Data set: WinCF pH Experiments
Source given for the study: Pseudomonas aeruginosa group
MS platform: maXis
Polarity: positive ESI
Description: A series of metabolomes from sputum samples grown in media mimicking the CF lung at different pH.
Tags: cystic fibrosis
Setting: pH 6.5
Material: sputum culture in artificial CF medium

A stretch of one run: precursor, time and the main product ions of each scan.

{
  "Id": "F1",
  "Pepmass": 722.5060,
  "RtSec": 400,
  "ions": [[133.0853, 65], [147.0778, 17], [149.0238, 16], [165.0873, 28], [175.0937, 26], [175.1291, 12], [177.1111, 32], [178.1143, 15], [184.0722, 100], [185.0703, 18], [209.1172, 13], [247.2082, 25], [273.2157, 19], [291.2335, 38], [292.2275, 13], [333.2292, 13], [335.2538, 28], [415.2442, 12], [441.2859, 14], [577.5204, 15], [578.5212, 35], [722.5052, 12]]
}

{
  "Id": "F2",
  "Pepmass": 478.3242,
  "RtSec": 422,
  "ions": [[104.0998, 9], [112.1071, 10], [133.0871, 7], [141.1493, 8], [149.0211, 9], [159.0761, 10], [177.0148, 7], [184.0785, 14], [205.0899, 7], [223.0838, 7], [225.0327, 8], [225.0655, 9], [228.1296, 9], [242.2889, 7], [253.1572, 9], [342.3033, 8], [351.6676, 11], [359.0834, 10], [403.2810, 9], [423.3470, 7], [434.2564, 8], [478.3214, 100]]
}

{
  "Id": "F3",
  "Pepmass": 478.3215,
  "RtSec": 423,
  "ions": [[124.0923, 12], [125.0708, 9], [133.0880, 9], [151.0859, 9], [153.0666, 9], [159.0735, 9], [163.0236, 9], [164.9227, 9], [183.1472, 9], [186.0884, 9], [223.0600, 8], [223.1609, 8], [257.1548, 10], [270.1746, 9], [293.2034, 8], [321.2456, 11], [330.8452, 9], [346.8603, 10], [420.2701, 11], [447.0917, 11], [476.3729, 13], [478.3215, 100]]
}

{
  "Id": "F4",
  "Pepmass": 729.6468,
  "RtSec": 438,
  "ions": [[104.1128, 3], [115.9403, 3], [146.9800, 3], [155.8756, 3], [184.0721, 100], [185.0750, 10], [186.0736, 4], [199.1664, 3], [319.0175, 3], [374.3017, 28], [375.1859, 4], [375.3027, 8], [376.2385, 3], [376.3168, 95], [377.2701, 4], [377.3193, 27], [378.2648, 3], [378.4057, 3], [589.5493, 7], [590.5582, 4], [727.5115, 3], [727.5637, 3]]
}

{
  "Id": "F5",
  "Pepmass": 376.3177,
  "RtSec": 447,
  "ions": [[95.0860, 90], [109.1029, 83], [121.0968, 79], [124.0856, 69], [125.0907, 67], [135.1173, 64], [149.1302, 54], [161.9621, 63], [171.1166, 70], [184.0655, 60], [187.1066, 74], [199.1074, 91], [210.0902, 43], [231.1386, 69], [263.2630, 60], [265.1661, 44], [267.1606, 51], [295.8642, 57], [297.1306, 59], [331.2971, 64], [337.1954, 67], [374.3008, 100]]
}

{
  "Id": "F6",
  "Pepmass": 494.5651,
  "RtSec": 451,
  "ions": [[133.0851, 80], [151.0940, 9], [163.1432, 9], [177.1099, 33], [179.8960, 11], [184.0735, 13], [195.1251, 10], [198.0180, 11], [211.7562, 10], [231.1207, 10], [256.2567, 16], [263.2471, 9], [268.1885, 10], [270.3144, 16], [272.3191, 9], [283.1755, 25], [284.1811, 9], [287.1693, 12], [335.9631, 11], [383.3232, 11], [391.1229, 10], [494.5605, 100]]
}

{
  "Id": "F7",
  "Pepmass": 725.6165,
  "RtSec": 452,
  "ions": [[130.0616, 6], [184.0730, 52], [185.0757, 11], [210.1915, 6], [251.2382, 6], [270.3105, 6], [282.2760, 7], [303.7189, 7], [309.2765, 6], [355.3686, 6], [372.2967, 6], [374.3003, 100], [375.3058, 24], [376.3109, 6], [412.2246, 7], [447.3279, 7], [495.5663, 7], [519.2744, 6], [542.4880, 6], [566.3969, 6], [638.2957, 7], [666.5179, 6]]
}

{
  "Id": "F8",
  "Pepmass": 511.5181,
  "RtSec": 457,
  "ions": [[115.0880, 6], [123.1200, 7], [124.0703, 7], [127.0774, 8], [138.0749, 8], [144.1383, 7], [179.0439, 8], [199.0475, 7], [207.2163, 6], [232.2888, 8], [245.2093, 8], [256.2627, 100], [256.2997, 10], [257.2692, 29], [257.3207, 7], [258.2744, 11], [259.2887, 8], [282.3260, 7], [410.1846, 8], [452.3445, 9], [477.2240, 7], [492.5522, 14]]
}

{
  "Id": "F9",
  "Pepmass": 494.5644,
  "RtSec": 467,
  "ions": [[135.1174, 4], [139.0810, 6], [140.0650, 8], [165.0606, 4], [177.1629, 6], [184.0737, 5], [196.1260, 5], [225.0565, 4], [229.1876, 6], [242.2764, 5], [242.8213, 4], [267.1705, 6], [270.3216, 8], [322.3637, 4], [341.3220, 5], [367.3114, 5], [390.2976, 4], [391.3469, 4], [400.9848, 4], [437.4726, 5], [475.3365, 5], [494.5627, 100]]
}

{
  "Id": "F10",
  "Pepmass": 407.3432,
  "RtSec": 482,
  "ions": [[62.9186, 4], [98.9847, 5], [115.9557, 6], [148.0864, 4], [165.1072, 4], [169.0770, 4], [181.0742, 6], [184.0731, 22], [187.1074, 6], [220.9726, 5], [251.2355, 5], [260.9469, 4], [264.2700, 12], [266.2786, 4], [277.1700, 5], [292.3031, 5], [331.2225, 4], [341.2093, 4], [389.3022, 5], [393.7665, 5], [405.4488, 6], [407.3430, 100]]
}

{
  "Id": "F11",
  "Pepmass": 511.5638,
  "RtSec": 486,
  "ions": [[100.1089, 9], [125.9995, 10], [133.0842, 24], [134.9973, 10], [151.0985, 11], [212.1468, 10], [245.0598, 9], [254.2843, 23], [255.2839, 16], [258.2794, 10], [259.2832, 12], [275.2661, 8], [282.3138, 40], [286.3104, 17], [299.1628, 9], [301.2466, 9], [315.1100, 10], [492.5497, 12], [508.5849, 12], [509.3112, 12], [509.5828, 10], [511.5639, 100]]
}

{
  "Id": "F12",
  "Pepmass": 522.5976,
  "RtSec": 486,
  "ions": [[152.1458, 10], [175.0947, 10], [181.1592, 10], [183.1795, 12], [195.0779, 12], [204.9988, 11], [223.1075, 12], [243.2831, 14], [254.2840, 9], [255.2458, 10], [268.2959, 11], [280.0490, 15], [282.1320, 10], [283.2656, 13], [317.2838, 9], [322.2139, 10], [351.2390, 14], [363.2464, 13], [425.4000, 10], [467.3571, 12], [520.5772, 12], [522.5932, 100]]
}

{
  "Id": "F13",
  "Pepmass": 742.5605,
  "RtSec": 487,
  "ions": [[87.0118, 12], [144.0587, 10], [146.9819, 11], [164.0114, 10], [184.0723, 100], [258.2719, 10], [265.2555, 10], [267.2682, 10], [306.2739, 11], [337.2811, 12], [381.2996, 13], [559.5071, 12], [600.5176, 11], [602.5215, 12], [603.5392, 100], [604.5368, 30], [605.5526, 50], [682.4769, 10], [683.4937, 13], [684.4713, 14], [723.4879, 11], [742.5591, 11]]
}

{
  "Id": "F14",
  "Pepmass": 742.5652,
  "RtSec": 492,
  "ions": [[109.0967, 6], [146.9792, 8], [151.1469, 6], [184.0723, 100], [306.2700, 6], [313.2766, 9], [337.2733, 7], [339.2924, 6], [383.3383, 6], [600.5034, 7], [601.5206, 8], [601.5515, 6], [602.5632, 6], [603.5325, 65], [604.5416, 19], [605.5481, 41], [664.7173, 6], [680.5117, 7], [682.4828, 10], [683.4864, 23], [739.5794, 7], [742.5661, 15]]
}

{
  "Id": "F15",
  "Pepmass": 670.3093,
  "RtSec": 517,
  "ions": [[69.1020, 16], [166.8558, 17], [204.1090, 18], [245.2259, 17], [261.2258, 16], [278.3021, 16], [281.2447, 20], [325.0104, 17], [335.2603, 24], [337.2716, 82], [338.2805, 31], [340.2983, 16], [355.2841, 27], [519.4098, 17], [597.2186, 37], [599.5020, 21], [600.5103, 24], [601.5129, 21], [617.5141, 100], [618.5192, 46], [653.2884, 54], [654.2838, 20]]
}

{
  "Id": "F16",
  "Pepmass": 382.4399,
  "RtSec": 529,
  "ions": [[111.1157, 12], [113.0962, 13], [127.0704, 8], [129.0680, 8], [140.0625, 11], [142.1285, 10], [152.1481, 7], [154.1307, 10], [158.1920, 8], [163.1481, 7], [184.0740, 11], [194.1902, 10], [214.2596, 8], [297.0003, 7], [325.2804, 9], [333.9181, 8], [336.1485, 7], [338.1633, 8], [338.3716, 7], [355.1649, 7], [364.3568, 10], [382.4403, 100]]
}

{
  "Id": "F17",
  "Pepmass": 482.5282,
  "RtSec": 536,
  "ions": [[118.8846, 5], [159.0735, 6], [203.8448, 5], [226.2531, 12], [228.2323, 5], [230.2471, 11], [254.2810, 40], [254.7155, 6], [255.2891, 10], [256.2581, 12], [257.2692, 6], [257.9586, 6], [258.2785, 16], [282.3136, 9], [406.9938, 6], [444.5397, 5], [462.8982, 5], [464.5142, 24], [465.5219, 5], [480.5122, 90], [480.9784, 6], [482.5250, 100]]
}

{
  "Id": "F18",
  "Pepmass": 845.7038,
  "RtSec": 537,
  "ions": [[45.0463, 3], [104.1084, 5], [124.9974, 3], [184.0717, 100], [185.0790, 13], [228.1085, 3], [229.1273, 3], [245.9879, 3], [249.9130, 3], [305.1994, 3], [375.2783, 5], [438.4833, 3], [494.5620, 4], [504.5400, 3], [510.5601, 34], [511.5635, 19], [511.6554, 3], [573.4953, 3], [594.5643, 3], [784.5820, 3], [843.6755, 4], [845.7011, 4]]
}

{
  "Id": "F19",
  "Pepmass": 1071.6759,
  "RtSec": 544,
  "ions": [[184.0691, 12], [282.1282, 7], [321.7568, 8], [387.2947, 7], [447.3525, 13], [447.3810, 10], [448.3752, 8], [449.2879, 7], [449.3338, 8], [451.3744, 100], [451.4308, 8], [451.5280, 8], [452.3808, 29], [454.4976, 25], [455.5046, 8], [457.4014, 7], [643.1292, 7], [643.2909, 79], [644.2921, 31], [644.4658, 7], [645.2908, 9], [645.3947, 8]]
}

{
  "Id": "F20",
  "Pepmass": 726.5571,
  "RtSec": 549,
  "ions": [[125.1353, 14], [136.0618, 15], [163.1052, 23], [164.9943, 13], [184.0713, 90], [185.0758, 20], [321.3511, 15], [333.0583, 13], [356.7331, 15], [388.3521, 42], [389.3426, 34], [390.3333, 14], [392.2836, 21], [529.1454, 15], [542.4954, 51], [544.4955, 14], [545.4578, 14], [589.4713, 15], [589.5597, 17], [666.4831, 100], [667.4848, 17], [667.5984, 15]]
}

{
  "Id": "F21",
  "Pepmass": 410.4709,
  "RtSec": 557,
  "ions": [[109.0968, 9], [119.0819, 9], [124.9996, 6], [125.0930, 9], [136.1174, 8], [148.1222, 8], [157.1788, 7], [184.0713, 7], [186.2159, 7], [190.1233, 8], [206.1987, 11], [214.2510, 7], [240.2417, 7], [242.2825, 7], [257.2248, 6], [262.2577, 7], [264.2736, 10], [265.2633, 8], [280.3051, 7], [356.3425, 7], [398.0724, 8], [410.4713, 100]]
}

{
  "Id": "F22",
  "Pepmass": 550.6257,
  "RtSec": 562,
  "ions": [[124.0831, 8], [131.0718, 11], [175.0968, 8], [185.1347, 12], [212.2447, 9], [253.7989, 9], [254.2456, 9], [256.2559, 10], [268.3061, 9], [272.2821, 8], [275.2290, 10], [282.3161, 11], [283.3126, 8], [284.2855, 9], [399.1747, 11], [454.5526, 10], [492.5671, 9], [506.5679, 9], [509.3411, 10], [541.5571, 8], [548.5906, 11], [550.6284, 100]]
}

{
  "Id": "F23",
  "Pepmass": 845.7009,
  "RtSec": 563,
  "ions": [[104.1077, 3], [177.1176, 3], [184.0721, 100], [185.0730, 12], [185.0997, 5], [219.1710, 4], [288.2309, 3], [346.2323, 3], [352.3535, 6], [421.2655, 5], [423.2537, 3], [494.5604, 18], [494.7199, 3], [495.5710, 9], [510.5560, 20], [511.5550, 5], [577.1946, 3], [760.5895, 3], [786.6390, 3], [788.6240, 5], [790.5173, 3], [843.8419, 6]]
}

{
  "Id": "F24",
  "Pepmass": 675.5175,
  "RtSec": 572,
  "ions": [[133.0850, 10], [168.0624, 9], [184.0713, 9], [199.1639, 8], [246.2440, 11], [259.1928, 9], [292.2919, 15], [313.2886, 9], [321.2377, 9], [338.2847, 8], [340.3132, 10], [377.3110, 9], [399.2914, 9], [441.3734, 12], [482.5368, 15], [494.5617, 13], [519.4147, 8], [537.5191, 8], [641.5792, 9], [672.5561, 14], [672.6175, 14], [675.5192, 100]]
}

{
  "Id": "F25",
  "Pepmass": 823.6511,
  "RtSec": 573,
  "ions": [[125.0043, 7], [164.0027, 9], [169.1904, 8], [184.0724, 100], [185.0751, 13], [186.0786, 14], [195.0060, 8], [346.2466, 7], [351.3512, 8], [423.2958, 8], [441.2649, 8], [454.4909, 9], [472.4380, 9], [480.5319, 10], [494.5572, 7], [510.5552, 15], [536.5688, 7], [538.6951, 8], [642.5716, 7], [653.5322, 8], [764.5801, 7], [823.6434, 17]]
}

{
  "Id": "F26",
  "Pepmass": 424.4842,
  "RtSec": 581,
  "ions": [[101.0555, 20], [109.1006, 13], [119.0860, 10], [135.1124, 9], [154.0984, 8], [161.1305, 10], [197.1568, 9], [198.2189, 10], [226.2481, 12], [250.8907, 11], [254.2788, 11], [256.3100, 8], [257.1636, 11], [258.2710, 8], [270.3144, 9], [297.9701, 15], [308.3216, 10], [312.7633, 8], [389.6528, 12], [409.4467, 8], [422.4731, 9], [424.4839, 100]]
}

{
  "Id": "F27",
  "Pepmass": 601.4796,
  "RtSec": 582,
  "ions": [[97.1086, 4], [125.0751, 4], [125.0974, 5], [153.0567, 4], [166.1298, 4], [171.1062, 5], [191.1085, 5], [237.2224, 4], [281.2443, 4], [293.0977, 5], [295.6864, 4], [303.2239, 11], [319.2198, 6], [321.2365, 80], [322.2424, 19], [323.2349, 5], [386.3333, 4], [483.5538, 7], [493.4655, 4], [515.5430, 5], [563.4476, 4], [601.4784, 100]]
}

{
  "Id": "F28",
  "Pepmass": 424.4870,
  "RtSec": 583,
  "ions": [[137.1350, 14], [184.0712, 9], [191.0563, 10], [193.1971, 10], [199.2225, 9], [202.2076, 10], [203.2180, 10], [207.2132, 9], [214.2515, 11], [217.1207, 10], [226.2539, 9], [254.2842, 9], [270.3156, 12], [323.3172, 10], [324.3366, 9], [351.2871, 9], [376.3726, 9], [396.2578, 11], [406.3587, 8], [422.4692, 10], [422.7430, 9], [424.4864, 100]]
}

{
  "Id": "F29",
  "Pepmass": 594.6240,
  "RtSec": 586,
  "ions": [[104.1056, 11], [111.0758, 10], [112.9502, 15], [116.0814, 11], [121.0977, 10], [186.2209, 11], [226.2564, 10], [256.2529, 10], [263.2334, 15], [264.2661, 100], [265.2719, 40], [282.3119, 11], [283.2828, 26], [293.2538, 10], [312.3247, 17], [321.2148, 15], [328.3328, 10], [406.2314, 10], [464.5154, 10], [482.5206, 14], [492.5438, 12], [591.5928, 10]]
}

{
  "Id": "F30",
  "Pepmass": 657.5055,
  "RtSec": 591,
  "ions": [[90.0207, 14], [124.0844, 16], [215.1774, 11], [263.1665, 12], [266.2713, 11], [269.9754, 10], [291.2700, 11], [293.2104, 12], [295.2084, 11], [314.2426, 11], [318.2158, 11], [321.2431, 25], [373.2174, 15], [410.0959, 10], [450.2203, 11], [491.7983, 11], [495.4315, 11], [564.6142, 13], [613.7416, 15], [643.7153, 12], [654.4723, 11], [657.5076, 100]]
}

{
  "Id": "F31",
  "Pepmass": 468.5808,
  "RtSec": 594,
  "ions": [[109.1169, 51], [113.1107, 66], [141.1439, 74], [151.1691, 57], [184.0980, 67], [198.1784, 53], [226.2854, 97], [230.2908, 62], [240.3008, 59], [244.2957, 61], [254.3166, 71], [258.3226, 100], [295.3676, 58], [296.3661, 64], [303.3507, 63], [307.2968, 54], [338.4179, 60], [381.3966, 52], [382.4222, 75], [395.1928, 69], [452.4526, 55], [459.8787, 52]]
}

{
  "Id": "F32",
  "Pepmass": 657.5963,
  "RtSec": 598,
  "ions": [[97.1161, 11], [109.1160, 11], [113.1161, 24], [124.1024, 13], [129.0769, 13], [149.0999, 13], [152.0736, 12], [195.1158, 14], [233.1486, 11], [245.2585, 14], [279.1535, 12], [321.2920, 13], [333.3217, 11], [340.3817, 11], [344.3469, 13], [406.4646, 11], [469.4048, 11], [597.5441, 12], [601.5860, 14], [616.6300, 11], [654.7450, 12], [657.5965, 100]]
}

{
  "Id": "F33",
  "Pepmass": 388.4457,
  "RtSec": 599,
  "ions": [[123.1358, 8], [135.1314, 7], [149.0426, 10], [163.1758, 8], [176.0855, 9], [205.2064, 6], [207.1531, 6], [215.1574, 8], [231.1223, 10], [262.1652, 6], [264.3003, 7], [267.7340, 5], [272.1990, 7], [291.1607, 5], [307.1722, 6], [330.3559, 6], [332.2084, 10], [344.2510, 10], [345.3806, 6], [349.1704, 6], [373.3954, 9], [388.4436, 100]]
}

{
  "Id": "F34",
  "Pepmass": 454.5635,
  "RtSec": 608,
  "ions": [[86.0610, 19], [105.0848, 18], [181.0119, 16], [188.0681, 17], [192.2045, 16], [200.2267, 23], [202.2465, 28], [209.8014, 17], [212.2706, 18], [226.2863, 100], [230.2799, 30], [241.1251, 16], [254.3183, 65], [258.3125, 77], [282.3543, 52], [287.3495, 19], [292.3076, 16], [298.3579, 22], [370.7987, 17], [395.4301, 29], [409.2746, 18], [452.5385, 55]]
}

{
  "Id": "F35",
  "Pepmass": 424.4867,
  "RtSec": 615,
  "ions": [[111.0782, 9], [149.1013, 9], [149.1316, 7], [172.1690, 6], [188.1142, 7], [198.2167, 9], [230.2513, 7], [237.1033, 7], [258.1728, 8], [268.3026, 8], [270.3153, 8], [281.9519, 7], [282.3187, 16], [297.3298, 9], [318.2868, 7], [323.3426, 8], [354.3680, 8], [365.2231, 7], [377.2181, 7], [384.2852, 8], [400.0383, 11], [424.4869, 100]]
}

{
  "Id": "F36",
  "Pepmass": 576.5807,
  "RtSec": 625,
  "ions": [[109.1170, 14], [124.1068, 16], [133.1112, 14], [151.1668, 16], [165.1487, 14], [179.2030, 15], [245.2630, 20], [255.1657, 16], [256.3017, 17], [257.3009, 14], [280.3097, 16], [284.3363, 26], [296.3457, 19], [354.3749, 15], [367.8342, 20], [376.4204, 15], [439.0851, 19], [463.3645, 16], [520.6685, 20], [573.6662, 17], [574.6419, 15], [576.5797, 100]]
}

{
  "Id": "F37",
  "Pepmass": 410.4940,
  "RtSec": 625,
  "ions": [[105.0828, 15], [109.1160, 18], [139.1507, 14], [153.1727, 13], [158.1722, 27], [172.1925, 14], [177.0698, 13], [186.2107, 16], [190.1375, 15], [214.2418, 12], [217.0589, 12], [256.3051, 25], [262.2222, 12], [284.3467, 15], [285.3310, 12], [289.2905, 15], [313.3751, 16], [324.1482, 16], [326.3926, 12], [331.3786, 12], [365.2233, 15], [410.4931, 100]]
}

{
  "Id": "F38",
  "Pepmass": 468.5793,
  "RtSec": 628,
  "ions": [[70.9987, 32], [91.0704, 35], [104.9843, 34], [122.1141, 29], [151.1689, 30], [163.0220, 29], [183.1387, 42], [189.1379, 31], [205.0369, 32], [212.2631, 52], [217.1112, 28], [226.2819, 49], [254.3177, 100], [255.3229, 30], [256.2985, 34], [258.3153, 46], [259.3098, 28], [268.3336, 52], [282.3535, 46], [288.2106, 29], [334.2902, 32], [367.9363, 30]]
}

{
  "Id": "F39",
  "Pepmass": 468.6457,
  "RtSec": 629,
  "ions": [[97.1265, 28], [100.0419, 28], [105.0993, 21], [109.1320, 21], [116.1383, 19], [122.1246, 20], [123.1175, 26], [163.1947, 39], [166.2054, 21], [199.1502, 22], [203.0153, 25], [211.1486, 27], [211.2612, 22], [226.8181, 20], [287.2565, 23], [378.4229, 21], [386.2404, 22], [409.2668, 22], [466.4719, 21], [466.6656, 100]]
}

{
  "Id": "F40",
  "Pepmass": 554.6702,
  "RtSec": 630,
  "ions": [[94.1114, 57], [118.1156, 47], [123.1512, 51], [125.1664, 45], [137.1718, 51], [139.1511, 47], [157.1463, 44], [247.3133, 64], [254.3219, 44], [272.3392, 46], [424.4350, 45], [464.6548, 76], [492.6806, 56], [493.6990, 60], [508.5725, 46], [510.7028, 100], [511.7093, 78], [519.6708, 56], [533.7143, 60], [551.7908, 60], [552.7745, 47], [553.0902, 64]]
}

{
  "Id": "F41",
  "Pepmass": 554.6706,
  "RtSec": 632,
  "ions": [[97.1264, 61], [105.0993, 32], [111.1453, 35], [113.1327, 35], [136.1515, 37], [144.0741, 32], [157.0440, 37], [159.1639, 34], [182.8711, 33], [250.3143, 53], [273.3439, 35], [298.3715, 33], [464.6505, 73], [464.8113, 45], [465.6660, 36], [492.6871, 57], [493.6937, 39], [497.7224, 34], [510.3448, 33], [546.3357, 42], [551.7814, 100], [552.7709, 75]]
}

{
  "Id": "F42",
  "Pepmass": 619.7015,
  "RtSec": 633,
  "ions": [[97.0991, 12], [101.0987, 12], [123.1507, 14], [137.1687, 13], [147.1547, 12], [163.1873, 11], [166.1425, 19], [209.1716, 11], [263.2770, 11], [264.2748, 11], [291.3146, 11], [313.3636, 11], [331.3920, 12], [335.3924, 11], [352.0700, 15], [355.4316, 13], [363.4032, 12], [364.4386, 15], [448.5322, 11], [477.1949, 12], [513.5303, 12], [619.7060, 100]]
}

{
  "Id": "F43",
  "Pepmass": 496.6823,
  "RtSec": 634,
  "ions": [[88.9644, 4], [112.1405, 4], [126.0593, 5], [209.1818, 4], [211.2255, 4], [236.9062, 3], [268.2373, 4], [284.1412, 4], [371.6793, 4], [403.0104, 4], [422.5140, 3], [450.3418, 4], [454.6597, 4], [478.6686, 15], [479.6698, 4], [492.7119, 4], [493.6592, 3], [494.5719, 3], [494.6999, 100], [494.7754, 4], [494.7858, 8], [496.6823, 77]]
}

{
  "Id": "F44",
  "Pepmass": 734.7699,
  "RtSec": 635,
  "ions": [[164.0502, 14], [175.1673, 8], [182.2068, 9], [184.1224, 100], [185.1272, 17], [265.2307, 6], [307.1739, 7], [337.4141, 7], [361.4139, 7], [367.4484, 7], [423.4585, 6], [510.7108, 6], [538.7664, 9], [572.6277, 7], [590.6631, 6], [619.6931, 8], [633.7548, 9], [659.6901, 7], [718.8289, 6], [730.9365, 7], [732.7867, 6], [734.7604, 8]]
}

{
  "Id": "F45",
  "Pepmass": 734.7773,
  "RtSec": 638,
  "ions": [[55.0686, 5], [85.9731, 7], [120.9998, 6], [163.1892, 6], [164.1328, 6], [184.1243, 100], [185.1292, 17], [232.2663, 6], [254.3086, 5], [265.3188, 5], [482.6655, 7], [510.7126, 9], [511.7199, 5], [537.5779, 6], [590.8116, 5], [597.6764, 6], [606.8123, 5], [619.6915, 10], [673.8606, 6], [730.8041, 7], [733.2462, 7], [734.7775, 11]]
}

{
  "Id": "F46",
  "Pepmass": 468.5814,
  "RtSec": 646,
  "ions": [[111.1280, 17], [135.1026, 17], [155.1375, 18], [165.1207, 19], [165.1872, 20], [212.2679, 26], [213.2625, 20], [226.2869, 33], [231.2878, 17], [240.3050, 66], [244.2097, 21], [244.2967, 29], [254.3202, 100], [258.3090, 18], [268.3383, 36], [311.2863, 19], [347.3967, 17], [354.1394, 18], [425.5119, 29], [465.4981, 18], [466.4637, 21], [466.5600, 29]]
}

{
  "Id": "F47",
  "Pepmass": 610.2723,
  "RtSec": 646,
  "ions": [[149.0629, 22], [167.0763, 22], [221.1126, 16], [222.1161, 21], [239.1273, 57], [267.0383, 19], [281.0920, 44], [283.3548, 20], [285.0521, 20], [286.0520, 23], [299.1031, 33], [303.0637, 19], [345.0296, 18], [355.1218, 100], [355.1660, 35], [356.1252, 51], [357.1185, 33], [401.0426, 20], [520.6670, 29], [607.7758, 32], [608.6530, 26], [608.7664, 17]]
}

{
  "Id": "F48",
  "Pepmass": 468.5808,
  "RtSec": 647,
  "ions": [[97.1149, 45], [101.0829, 58], [107.1016, 56], [155.1026, 46], [198.2399, 44], [222.9470, 51], [226.2831, 46], [228.2709, 42], [240.3017, 93], [254.3195, 100], [268.3378, 80], [272.3258, 44], [286.3508, 48], [296.3638, 47], [314.3798, 50], [319.3055, 42], [327.2080, 43], [366.6870, 42], [424.5187, 51], [428.7445, 44], [440.3852, 55], [466.6744, 56]]
}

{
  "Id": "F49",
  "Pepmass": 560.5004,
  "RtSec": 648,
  "ions": [[119.0842, 8], [134.0727, 6], [137.1281, 6], [138.1005, 6], [149.0192, 7], [177.1206, 7], [194.1157, 6], [195.1140, 6], [202.1626, 7], [256.2567, 6], [271.3206, 7], [284.2949, 11], [289.1568, 6], [339.4223, 7], [396.9707, 7], [425.4323, 6], [469.3919, 7], [477.3540, 7], [544.5326, 6], [557.4784, 7], [558.5460, 12], [560.4993, 100]]
}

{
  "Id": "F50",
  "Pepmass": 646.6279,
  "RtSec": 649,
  "ions": [[109.0740, 7], [124.0839, 21], [124.1145, 8], [125.0840, 6], [127.0885, 7], [132.1006, 6], [165.1168, 10], [252.2649, 20], [264.0184, 7], [264.2672, 100], [277.2121, 8], [278.2523, 8], [282.2758, 18], [284.2915, 9], [286.3311, 7], [342.3180, 7], [368.3866, 12], [387.3892, 6], [393.3314, 7], [483.5367, 10], [602.6483, 7], [646.6303, 38]]
}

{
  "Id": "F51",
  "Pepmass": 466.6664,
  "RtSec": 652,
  "ions": [[95.1132, 3], [97.1247, 3], [109.1342, 3], [111.1476, 3], [123.1508, 4], [127.1473, 4], [135.1329, 4], [151.1536, 6], [167.1399, 3], [183.1296, 3], [183.1673, 3], [200.2547, 3], [256.8300, 4], [356.0843, 4], [361.2954, 4], [387.9933, 4], [411.4583, 4], [424.3742, 4], [430.7048, 6], [464.4352, 3], [464.7180, 4], [466.6660, 100]]
}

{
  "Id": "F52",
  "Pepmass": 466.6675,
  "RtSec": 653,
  "ions": [[101.0871, 3], [110.0921, 3], [168.1521, 3], [190.2168, 3], [199.1596, 2], [203.2288, 3], [263.1232, 3], [275.7352, 3], [287.2625, 3], [298.1808, 3], [312.6649, 3], [427.4364, 3], [427.6953, 3], [439.2769, 4], [449.2921, 3], [459.8081, 3], [464.6571, 22], [464.7323, 3], [466.6698, 100]]
}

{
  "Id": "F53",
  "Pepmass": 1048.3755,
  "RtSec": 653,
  "ions": [[508.7289, 6], [509.7329, 3], [510.7076, 100], [511.7111, 31], [511.7857, 2], [512.7148, 7], [520.6582, 36], [521.6594, 16], [522.6684, 3], [522.7125, 4], [523.7108, 3], [524.7280, 3], [538.6747, 3], [539.6722, 2], [560.6571, 2]]
}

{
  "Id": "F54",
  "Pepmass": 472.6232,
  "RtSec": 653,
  "ions": [[106.1070, 19], [109.1325, 37], [121.1385, 15], [128.1450, 14], [143.1267, 16], [148.9696, 15], [165.1774, 13], [191.2310, 17], [200.2553, 29], [219.1599, 14], [245.3050, 13], [280.3331, 16], [335.3463, 16], [411.3749, 19], [424.5189, 13], [425.2771, 15], [425.3550, 13], [429.4693, 14], [439.0435, 16], [452.4921, 15], [469.6851, 14], [470.5118, 100]]
}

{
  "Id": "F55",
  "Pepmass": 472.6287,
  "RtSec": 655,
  "ions": [[95.1106, 27], [106.0938, 26], [109.1274, 21], [119.1177, 21], [151.1581, 21], [151.1948, 27], [166.1361, 28], [175.1945, 20], [204.1928, 29], [220.2289, 27], [220.8755, 18], [287.2621, 19], [356.0966, 36], [411.1735, 19], [420.1149, 31], [425.3511, 23], [469.7350, 30], [470.4549, 30], [470.5167, 100], [470.5717, 40], [470.7697, 20], [471.0631, 25]]
}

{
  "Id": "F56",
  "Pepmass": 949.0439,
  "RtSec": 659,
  "ions": [[133.1254, 5], [242.2203, 7], [282.3014, 5], [283.2544, 6], [285.1929, 5], [286.3571, 12], [287.2760, 6], [288.2746, 6], [289.2100, 8], [290.2499, 7], [495.4244, 9], [551.5025, 7], [607.5738, 32], [608.5843, 15], [609.5856, 5], [646.8254, 5], [652.1099, 6], [663.6538, 100], [664.4615, 6], [664.6577, 42], [665.6674, 15], [881.0101, 5]]
}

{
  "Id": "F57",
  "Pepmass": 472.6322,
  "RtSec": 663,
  "ions": [[121.1013, 53], [124.1238, 100], [132.1434, 58], [133.1257, 49], [133.1418, 52], [147.1603, 49], [233.2215, 58], [247.2469, 40], [308.0228, 40], [341.2983, 37], [356.3469, 58], [360.8044, 66], [373.9122, 55], [408.3273, 40], [425.7809, 55], [428.4351, 71], [429.3730, 52], [452.6566, 57], [464.1493, 40], [469.4714, 51], [469.7029, 38], [470.3420, 59]]
}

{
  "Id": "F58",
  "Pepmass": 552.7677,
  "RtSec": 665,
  "ions": [[124.1494, 17], [165.1407, 14], [226.8813, 16], [279.9631, 15], [311.3846, 76], [370.2813, 15], [464.6580, 29], [465.6523, 14], [492.7008, 100], [493.6981, 36], [494.7024, 21], [506.7075, 14], [510.7076, 29], [511.7197, 26], [520.7377, 25], [521.7426, 18], [532.7011, 24], [533.7231, 14], [534.7116, 27], [550.6645, 26], [550.7896, 63], [552.7690, 53]]
}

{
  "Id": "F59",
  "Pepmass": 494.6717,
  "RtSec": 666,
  "ions": [[97.1288, 1], [133.1233, 1], [149.1977, 1], [150.1730, 1], [170.7944, 1], [181.2276, 1], [189.8193, 1], [210.1943, 1], [309.8517, 1], [382.2241, 1], [447.4901, 1], [460.3665, 2], [464.6510, 2], [470.2213, 2], [478.6721, 6], [478.7632, 1], [479.6752, 2], [479.7037, 2], [492.3741, 1], [492.6967, 5], [492.7557, 1], [494.6734, 100]]
}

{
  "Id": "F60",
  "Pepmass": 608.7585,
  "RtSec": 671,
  "ions": [[94.0850, 19], [111.1323, 18], [125.0893, 27], [221.1220, 16], [223.2386, 16], [246.8046, 17], [250.1856, 14], [250.2865, 17], [255.2836, 17], [264.3057, 100], [282.2773, 17], [284.3359, 48], [285.3370, 16], [325.3796, 16], [338.3966, 15], [520.6547, 44], [521.6655, 20], [538.6631, 15], [605.6793, 23], [606.6610, 34], [606.7431, 15], [608.7618, 29]]
}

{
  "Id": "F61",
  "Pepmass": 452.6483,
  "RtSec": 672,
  "ions": [[111.1457, 45], [213.1415, 45], [301.2366, 46], [345.6616, 50], [350.8409, 43], [361.8480, 54], [405.1479, 51], [413.1302, 43], [417.3882, 41], [417.7132, 40], [421.0762, 47], [433.0316, 44], [434.0789, 100], [448.3101, 41]]
}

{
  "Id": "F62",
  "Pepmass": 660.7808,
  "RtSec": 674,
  "ions": [[110.1330, 13], [124.1211, 12], [125.1041, 11], [133.1270, 13], [147.1228, 13], [155.0619, 10], [165.1404, 11], [167.1495, 10], [195.1718, 12], [207.1802, 11], [280.3232, 11], [282.3540, 17], [313.2887, 12], [339.1812, 13], [466.6696, 12], [510.6990, 29], [511.7145, 12], [607.5520, 12], [619.4045, 11], [628.7981, 11], [658.7979, 100], [660.7778, 82]]
}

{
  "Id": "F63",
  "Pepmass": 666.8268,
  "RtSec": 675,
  "ions": [[96.1178, 29], [141.0661, 23], [191.1541, 25], [264.2219, 25], [280.3353, 28], [283.2569, 100], [283.2878, 28], [285.2588, 23], [300.3726, 22], [362.4093, 23], [377.2584, 23], [379.4433, 23], [407.4856, 25], [510.7015, 67], [511.7061, 58], [537.7388, 23], [539.7399, 29], [628.7811, 36], [630.7977, 40], [648.8063, 22], [649.8222, 28], [664.7811, 26]]
}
